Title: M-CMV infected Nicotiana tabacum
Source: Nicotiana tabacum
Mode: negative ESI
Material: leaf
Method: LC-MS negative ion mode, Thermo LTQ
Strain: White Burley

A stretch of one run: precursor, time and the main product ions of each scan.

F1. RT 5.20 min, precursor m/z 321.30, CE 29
#ProductMz|Relative intensity
96.98|3
149.01|3
165.11|6
207.15|3
263.20|7
277.26|19
285.37|4
303.21|100

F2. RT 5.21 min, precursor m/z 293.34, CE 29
#ProductMz|Relative intensity
162.89|4
170.87|23
185.05|15
190.95|5
193.12|3
195.17|2
197.06|5
211.06|5
221.08|8
231.27|3
236.04|21
237.02|2
248.17|3
249.20|7
265.18|4
275.26|100
276.29|9

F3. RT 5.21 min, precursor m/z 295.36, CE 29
#ProductMz|Relative intensity
171.02|58
172.14|5
179.07|7
185.07|3
186.00|3
195.11|9
251.18|4
277.18|100
278.19|13

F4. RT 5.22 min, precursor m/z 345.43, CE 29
#ProductMz|Relative intensity
313.41|100
314.36|19
316.38|6
327.27|4
331.31|28
332.30|7

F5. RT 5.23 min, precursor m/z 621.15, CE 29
#ProductMz|Relative intensity
477.16|4
495.30|2
519.19|7
533.17|4
537.13|100
551.05|18
561.07|11
579.11|24

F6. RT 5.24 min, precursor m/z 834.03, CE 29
#ProductMz|Relative intensity
671.40|32
672.48|12
685.62|6
697.51|75
698.54|42
699.64|10
700.77|14
701.81|4
702.78|3
711.72|13
712.72|4
741.65|5
742.74|22
743.75|8
744.71|3
755.60|2
756.65|100
757.73|45
770.58|8
771.64|4
798.11|4

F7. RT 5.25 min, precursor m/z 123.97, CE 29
#ProductMz|Relative intensity
61.79|33
79.18|7
79.87|23
90.80|27
96.87|3
105.00|3
123.91|100

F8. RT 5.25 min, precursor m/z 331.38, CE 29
#ProductMz|Relative intensity
313.30|100
314.31|23
331.31|26

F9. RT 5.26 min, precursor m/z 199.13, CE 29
#ProductMz|Relative intensity
181.02|1
199.01|100

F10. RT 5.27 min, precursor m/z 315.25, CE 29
#ProductMz|Relative intensity
157.03|4
269.22|2
271.15|2
296.43|13
297.15|100
298.16|22

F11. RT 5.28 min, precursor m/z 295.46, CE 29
#ProductMz|Relative intensity
125.05|9
136.83|5
138.97|14
140.99|7
151.05|19
153.10|2
155.00|51
156.07|5
167.12|3
171.08|6
185.03|8
197.08|3
235.22|6
237.11|4
251.15|100
252.28|21
259.29|5
277.14|49
278.27|9

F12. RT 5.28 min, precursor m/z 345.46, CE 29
#ProductMz|Relative intensity
313.31|100
314.32|23
327.23|3
331.26|28
332.32|8

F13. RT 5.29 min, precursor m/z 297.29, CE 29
#ProductMz|Relative intensity
155.00|34
156.31|8
156.93|33
158.04|3
171.08|19
172.00|4
182.85|11
183.98|3
197.00|4
197.96|6
251.19|4
252.36|3
253.17|4
278.46|13
279.21|100
280.17|21
297.09|32

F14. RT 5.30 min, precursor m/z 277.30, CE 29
#ProductMz|Relative intensity
190.94|2
192.10|3
233.20|100
234.27|14

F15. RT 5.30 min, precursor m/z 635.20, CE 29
#ProductMz|Relative intensity
449.16|2
467.22|4
491.17|3
532.99|5
551.15|100
575.13|4
593.14|10

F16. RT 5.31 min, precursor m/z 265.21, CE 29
#ProductMz|Relative intensity
96.67|100
221.02|4
265.29|3

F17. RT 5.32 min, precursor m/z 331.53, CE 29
#ProductMz|Relative intensity
313.39|100
314.35|21
331.33|26

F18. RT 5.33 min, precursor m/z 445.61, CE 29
#ProductMz|Relative intensity
190.92|12
295.32|5
313.36|100
314.41|19
331.30|20
332.41|5
415.44|39
416.48|12
427.52|14
428.57|5

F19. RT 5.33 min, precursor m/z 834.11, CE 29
#ProductMz|Relative intensity
618.82|3
670.83|2
671.55|26
672.54|22
685.69|4
686.74|5
697.53|70
698.59|39
699.63|30
700.74|96
701.65|47
702.64|11
711.66|11
712.73|9
713.76|2
741.77|17
742.80|100
743.90|43
744.85|8
755.47|5
756.61|95
757.60|60
770.57|7
771.61|5
772.68|2

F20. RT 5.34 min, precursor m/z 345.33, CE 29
#ProductMz|Relative intensity
313.39|100
314.36|21
327.31|2
331.35|30
332.38|7

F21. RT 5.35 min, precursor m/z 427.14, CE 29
#ProductMz|Relative intensity
213.05|100
295.15|3
356.32|3
366.10|3
383.35|4

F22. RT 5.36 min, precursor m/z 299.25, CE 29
#ProductMz|Relative intensity
94.73|2
155.32|3
156.13|5
156.91|19
170.16|5
171.02|56
171.99|38
173.13|5
205.06|14
227.14|6
253.25|33
254.19|12
255.11|9
266.27|5
267.23|3
268.38|4
280.10|100
281.20|36
282.14|7
283.00|6
296.28|7
297.21|2
299.29|3

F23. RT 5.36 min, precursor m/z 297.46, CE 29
#ProductMz|Relative intensity
155.03|9
171.03|92
172.05|7
253.09|6
261.22|2
279.15|100
280.24|21
281.08|3
295.37|4
297.25|2

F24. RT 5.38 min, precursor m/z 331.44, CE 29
#ProductMz|Relative intensity
313.27|100
314.26|23
331.31|26

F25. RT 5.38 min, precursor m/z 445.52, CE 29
#ProductMz|Relative intensity
191.03|13
295.27|5
313.32|100
314.26|21
331.36|18
332.29|4
415.37|43
416.43|13
427.35|14
428.46|4

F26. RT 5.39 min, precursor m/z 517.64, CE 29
#ProductMz|Relative intensity
341.37|4
342.49|2
385.43|71
386.29|21
427.43|100
428.48|35
431.23|8
487.32|4
488.40|3
517.47|8

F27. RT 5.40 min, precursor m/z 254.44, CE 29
#ProductMz|Relative intensity
233.24|14
234.36|38
235.23|7
237.22|1
254.34|100

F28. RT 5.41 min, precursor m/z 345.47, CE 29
#ProductMz|Relative intensity
313.38|100
314.37|21
331.35|28
332.40|7

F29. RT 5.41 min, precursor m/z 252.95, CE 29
#ProductMz|Relative intensity
232.65|7
233.40|24
234.41|100
235.40|3

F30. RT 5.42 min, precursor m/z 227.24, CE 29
#ProductMz|Relative intensity
183.06|1
197.98|1
208.24|2
209.14|4
227.16|100
